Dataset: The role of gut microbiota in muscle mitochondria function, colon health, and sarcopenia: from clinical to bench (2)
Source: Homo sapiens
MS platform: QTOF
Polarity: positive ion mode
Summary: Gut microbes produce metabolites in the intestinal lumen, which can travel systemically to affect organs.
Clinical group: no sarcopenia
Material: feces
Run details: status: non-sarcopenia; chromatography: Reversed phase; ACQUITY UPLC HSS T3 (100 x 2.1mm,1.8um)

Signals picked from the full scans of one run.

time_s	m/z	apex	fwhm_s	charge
280	200.128	9.2e2	3	-
280	617.366	6.8e2	2	3
280	917.029	6.7e2	7	2
280	102.969	3.3e2	4	-
281	183.078	8.1e2	3	-
281	326.211	6.8e2	2	-
281	615.313	1.0e3	6	-
281	205.060	6.4e2	3	-
281	936.563	4.9e2	6	2
281	155.047	4.5e2	2	-
281	939.040	3.8e2	5	-
283	352.154	9.3e2	4	-
283	317.152	7.9e2	7	-
284	336.253	9.2e2	4	-
285	639.311	3.7e2	4	-
285	319.165	8.5e2	7	-
285	521.310	4.0e2	4	-
285	303.134	3.4e2	3	-
287	647.339	5.2e2	6	-
288	663.335	1.5e3	2	-
288	359.132	9.4e2	3	-
288	937.501	8.6e2	3	1
288	303.170	5.3e2	2	-
288	196.097	4.9e2	2	-
289	180.102	9.4e2	4	-
289	422.289	7.8e2	4	-
289	420.273	3.6e2	5	-
289	173.961	3.3e2	3	-
289	305.185	5.4e2	5	-
289	352.247	4.1e2	4	-
289	502.252	3.8e2	3	-
292	317.151	3.2e2	2	-
292	212.128	1.1e3	5	-
292	81.070	3.1e2	3	-
293	253.142	3.0e2	3	-
293	261.101	3.6e2	5	-
293	420.228	3.2e2	19	-
293	295.152	2.9e2	3	-
294	232.094	1.0e3	6	-
294	755.418	7.3e2	2	-
294	405.178	5.9e2	3	-
294	358.181	4.9e2	2	-
295	611.342	1.5e3	12	1
295	263.127	3.5e2	3	-
296	351.191	1.2e3	3	-
296	373.173	5.3e2	3	-
296	355.164	4.7e2	2	-
296	209.105	3.4e2	2	-
296	387.189	1.2e3	3	-
296	301.154	3.7e2	2	-
296	102.969	3.0e2	6	-
297	211.116	9.2e2	6	-
297	375.189	5.3e2	4	-
297	647.338	5.1e2	4	-
298	422.290	6.9e2	4	-
298	755.417	6.4e2	2	-
298	181.123	4.3e2	17	-
299	381.201	5.7e2	2	-
300	334.237	5.1e2	5	-
300	340.174	4.7e2	3	-
302	193.122	3.6e2	10	-
302	163.133	9.8e2	73	-
302	195.138	8.7e2	17	-
302	107.070	5.4e2	47	-
302	235.131	5.0e2	36	-
302	99.980	4.6e2	26	-
302	113.060	4.0e2	16	-
302	107.967	3.0e2	4	-
302	432.275	3.0e2	2	-
303	101.950	1.4e3	141	-
303	292.227	6.2e2	3	-
303	623.341	5.9e2	12	-
303	213.149	4.4e2	42	-
303	251.125	2.5e2	5	-
303	297.168	3.3e2	9	-
304	342.227	4.7e2	64	-
304	255.159	3.6e2	9	-
304	104.993	4.0e2	32	-
304	82.998	3.9e2	26	-
304	291.196	2.4e2	4	-
305	545.311	1.0e3	10	1
305	225.148	6.1e2	20	-
305	333.181	6.0e2	3	-
305	211.133	3.7e2	8	-
305	221.116	2.8e2	6	-
305	309.205	8.1e2	31	-
305	434.289	5.7e2	6	-
305	239.163	4.0e2	8	-
305	99.044	3.3e2	3	-
306	367.209	6.6e2	20	-
306	253.142	4.6e2	20	-
306	452.311	4.2e2	15	-
306	187.064	4.2e2	30	-
306	227.164	3.4e2	6	-
307	426.274	8.4e2	3	-
307	655.368	8.0e2	10	1
307	353.207	4.7e2	2	-
307	211.169	4.0e2	12	-
308	494.292	1.2e3	3	-
308	375.188	3.1e2	4	-
308	369.224	2.9e2	8	-
308	345.051	6.5e2	3	-
309	162.032	1.3e3	3	-
309	98.070	8.5e2	3	-
309	114.064	6.4e2	3	-
309	242.130	3.8e2	2	-
309	306.092	1.2e3	3	-
309	589.329	6.5e2	3	-
309	146.071	3.7e2	2	-
310	259.096	8.0e2	3	-
310	567.348	4.5e2	4	-
310	163.042	4.2e2	3	-
310	565.337	4.1e2	11	-
310	607.347	3.8e2	3	-
310	349.198	5.3e2	30	-
310	265.141	4.5e2	18	-
310	255.159	3.5e2	9	-
311	393.273	6.0e2	3	-
311	401.337	7.6e2	3	-
311	339.178	3.8e2	6	-
312	95.085	4.4e2	22	-
312	383.204	2.8e2	6	-
313	353.153	7.7e2	3	-
313	728.396	5.0e2	2	-
314	587.285	8.0e2	4	-
314	328.175	5.1e2	3	-
314	338.967	4.5e2	27	-
314	283.190	4.0e2	6	-
314	577.336	3.8e2	8	-
314	85.065	2.5e2	4	-
314	365.193	5.7e2	20	-
314	237.149	5.0e2	55	-
314	279.157	3.9e2	23	-
314	211.169	3.8e2	10	-
314	351.215	3.7e2	6	-
314	130.159	3.4e2	15	-
314	300.217	2.4e2	2	-
315	350.268	6.0e2	3	-
315	81.070	5.7e2	30	-
315	181.123	3.8e2	8	-
315	127.075	3.1e2	12	-
315	295.152	4.6e2	22	-
315	262.981	4.6e2	28	-
315	267.157	4.1e2	25	-
316	281.174	3.9e2	20	-
316	211.133	3.4e2	11	-
316	180.102	9.0e2	4	-
316	305.182	7.0e2	6	-
316	266.102	5.6e2	2	-
317	431.134	8.7e2	4	-
317	446.290	4.1e2	2	-
317	206.036	3.5e2	2	-
317	407.136	1.5e3	3	-
317	377.126	8.2e2	3	-
317	309.087	7.0e2	3	-
317	251.163	5.4e2	40	-
317	222.147	3.7e2	10	-
318	377.280	1.0e3	3	-
318	200.165	5.6e2	10	-
318	321.180	1.6e3	4	-
319	775.364	7.5e2	3	-
319	357.178	1.6e3	3	-
319	232.094	7.8e2	3	-
319	405.178	5.0e2	2	-
319	777.365	3.1e2	2	-
320	271.025	8.8e2	4	-
320	189.023	1.4e3	3	-
320	569.308	9.9e2	4	1
320	230.049	5.7e2	2	-
320	249.044	5.4e2	2	-
320	347.011	4.4e2	3	-
321	587.292	6.2e2	3	-
322	607.301	1.1e3	4	1
322	448.305	6.7e2	5	-
322	634.319	2.8e2	2	-
323	257.258	3.7e2	3	-
324	292.227	8.7e2	3	-
324	216.195	6.7e2	2	-
324	193.121	3.2e2	2	-
324	367.209	4.7e2	26	-
325	579.352	1.4e3	9	-
325	187.064	3.4e2	26	-
325	99.980	2.8e2	5	-
325	95.086	3.7e2	7	-
325	113.060	2.6e2	4	-
326	577.336	3.5e2	3	-
326	309.167	3.3e2	4	-
327	305.173	5.2e2	10	-
327	130.159	5.8e2	16	-
327	623.378	3.3e2	3	-
328	265.141	3.1e2	2	-
328	580.356	4.3e2	11	-
328	211.169	3.6e2	5	-
328	321.169	3.3e2	4	-
329	255.158	3.4e2	5	-
331	305.184	1.2e3	3	-
331	635.376	1.1e3	2	-
331	629.389	5.9e2	2	-
331	306.191	4.7e2	3	-
331	345.157	3.9e2	2	-
331	323.195	1.4e3	3	-
331	182.117	1.1e3	3	-
331	122.096	4.4e2	2	-
331	91.055	2.6e2	3	-
333	397.211	3.5e2	2	-
333	253.142	2.8e2	9	-
334	377.229	3.8e2	3	-
334	229.142	5.4e2	13	-
335	211.133	1.6e3	3	-
335	251.125	1.0e3	3	-
335	377.280	4.6e2	7	-
335	241.104	3.6e2	3	-
335	292.263	1.2e3	4	1
335	276.159	1.1e3	3	-
336	720.350	9.8e2	5	1
336	210.113	7.6e2	4	-
336	399.321	4.5e2	3	-
337	264.232	4.4e2	4	-
337	695.396	3.9e2	2	-
337	321.168	3.2e2	6	-
337	353.205	3.4e2	2	-
338	307.189	6.4e2	37	-
338	130.024	1.1e3	3	-
338	407.137	1.1e3	6	-
338	239.164	5.9e2	30	-
338	111.000	4.8e2	3	-
338	93.057	4.7e2	2	-
338	383.204	3.0e2	9	-
338	293.212	3.0e2	5	-
338	253.181	2.6e2	2	-
339	457.220	1.1e3	3	-
339	369.224	6.9e2	3	-
339	311.140	3.8e2	2	-
339	350.269	3.3e2	3	-
339	422.311	3.2e2	2	-
339	207.159	3.1e2	14	-
339	265.140	3.0e2	8	-
340	279.157	6.4e2	25	-
340	360.238	4.6e2	83	-
340	213.148	3.7e2	14	-
340	130.159	3.5e2	23	-
340	186.119	3.5e2	20	-
340	341.193	2.9e2	6	-
340	107.967	2.7e2	6	-
340	295.152	3.3e2	8	-
340	309.167	2.6e2	7	-
341	127.076	3.1e2	8	-
341	99.980	3.4e2	6	-
342	397.212	1.6e3	4	1
342	401.276	3.7e2	2	-
342	256.964	1.6e3	51	-
343	318.279	8.9e2	3	-
344	435.325	1.1e3	3	-
344	365.315	8.3e2	3	-
344	240.987	2.8e2	11	-
344	527.313	5.7e2	2	-
345	204.098	9.2e2	3	-
345	220.094	3.2e2	2	-
345	302.162	7.5e2	3	-
345	267.158	4.3e2	44	-
345	516.273	3.4e2	2	-
346	319.165	4.0e2	21	-
347	474.320	3.5e2	4	-
347	227.164	7.4e2	33	-
347	378.248	3.8e2	32	-
348	209.154	7.0e2	58	-
348	436.222	7.2e2	5	-
349	318.227	5.6e2	52	-
349	545.179	5.3e2	4	-
349	637.321	4.1e2	2	-
349	335.196	3.3e2	5	-
349	420.228	7.1e2	14	-
349	348.289	4.7e2	7	-
349	381.309	4.3e2	4	-
349	225.185	3.7e2	28	-
350	597.354	2.8e2	3	-
351	489.321	3.7e2	2	-
352	307.151	3.7e2	3	-
352	247.169	3.3e2	18	-
353	249.146	7.7e2	25	-
353	283.190	5.9e2	46	-
353	353.229	5.1e2	14	-
353	367.209	4.2e2	30	-
353	279.232	2.8e2	7	-
353	300.217	4.7e2	47	-
354	265.179	9.7e2	41	-
354	354.264	3.4e2	2	-
354	425.232	1.1e3	3	-
354	443.242	1.0e3	3	-
354	305.173	7.3e2	33	-
354	383.204	3.2e2	5	-
355	545.310	5.3e2	4	-
355	281.174	4.6e2	49	-
355	95.086	4.5e2	38	-
355	311.221	3.2e2	8	-
356	347.183	4.6e2	89	-
356	213.148	4.1e2	6	-
356	99.980	2.6e2	3	-
357	611.342	4.9e2	5	-
357	113.060	2.7e2	4	-
357	423.215	1.1e3	3	-
357	259.145	1.1e3	3	-
357	557.214	5.4e2	3	-
357	536.285	4.1e2	2	-
358	483.235	6.3e2	6	-
359	325.199	1.1e3	4	-
359	617.296	4.9e2	2	-
359	95.049	2.9e2	3	-
359	187.064	2.7e2	2	-
359	331.165	8.1e2	3	-
359	267.196	7.1e2	6	-
359	332.171	4.0e2	2	-
359	398.341	2.5e2	4	-
361	263.162	4.8e2	37	-
361	416.352	4.6e2	3	-
361	361.175	4.0e2	2	-
361	127.076	2.8e2	6	-
361	475.341	5.3e2	2	-
361	214.180	3.4e2	3	-
362	293.172	3.7e2	12	-
362	265.141	2.8e2	4	-
362	397.228	8.3e2	3	-
362	470.264	5.3e2	4	-
362	253.180	3.7e2	16	-
363	142.976	6.9e2	166	-
363	414.322	3.3e2	4	-
363	279.232	3.3e2	5	-
363	275.176	1.4e3	3	-
363	297.158	7.3e2	3	-
363	277.155	6.7e2	2	-
363	297.242	4.0e2	5	-
363	221.154	3.0e2	5	-
363	321.167	2.9e2	12	-
363	240.987	2.8e2	5	-
364	207.158	2.9e2	7	-
365	443.242	1.2e3	3	-
365	943.478	7.2e2	2	-
365	483.234	6.3e2	2	-
365	354.263	2.9e2	2	-
365	228.196	3.1e2	8	-
365	341.193	2.9e2	3	-
366	593.331	4.7e2	23	-
367	542.288	1.4e3	3	1
367	385.342	1.2e3	5	1
367	427.266	5.2e2	6	-
367	297.241	4.1e2	9	-
367	247.169	3.4e2	2	-
368	295.227	1.2e3	29	-
368	311.222	3.9e2	5	-
368	481.086	7.7e2	3	-
368	476.130	4.8e2	3	-
369	363.190	8.1e2	3	-
369	107.070	3.1e2	14	-
369	300.159	4.0e2	2	-
369	344.243	3.0e2	2	-
370	232.099	3.3e2	2	-
370	107.967	2.8e2	3	-
370	355.245	1.4e3	4	-
370	247.086	8.0e2	3	-
370	333.203	4.1e2	13	-
370	424.115	3.7e2	2	-
371	333.263	4.5e2	3	-
372	298.274	1.2e3	5	-
372	323.137	3.5e2	2	-
372	145.123	5.6e2	5	-
373	222.170	1.0e3	6	-
373	385.114	4.0e2	3	-
373	130.159	3.7e2	28	-
374	89.060	7.9e2	10	-
374	483.235	4.8e2	3	-
374	306.085	3.7e2	3	-
374	353.230	3.7e2	6	-
375	302.174	1.4e3	3	-
375	461.253	1.1e3	3	-
375	300.159	8.8e2	4	-
375	322.141	7.8e2	3	-
375	517.313	3.3e2	6	-
376	323.183	1.5e3	3	-
376	250.112	6.1e2	2	-
378	229.137	3.4e2	5	-
379	285.289	4.9e2	2	-
381	230.248	1.5e3	4	1
381	187.064	2.9e2	3	-
382	256.264	4.6e2	6	-
382	157.974	2.9e2	4	-
383	503.336	2.6e2	2	-
384	465.329	4.1e2	2	-
384	381.310	3.4e2	10	-
385	347.183	3.4e2	22	-
385	406.352	1.6e3	3	-
386	338.967	5.3e2	66	-
387	290.269	5.1e2	7	-
387	181.123	3.5e2	2	-
387	360.237	3.3e2	10	-
387	240.987	2.6e2	5	-
387	267.196	3.6e2	10	-
388	517.312	3.4e2	6	-
388	318.228	3.2e2	5	-
388	291.195	2.6e2	3	-
389	295.146	2.9e2	3	-
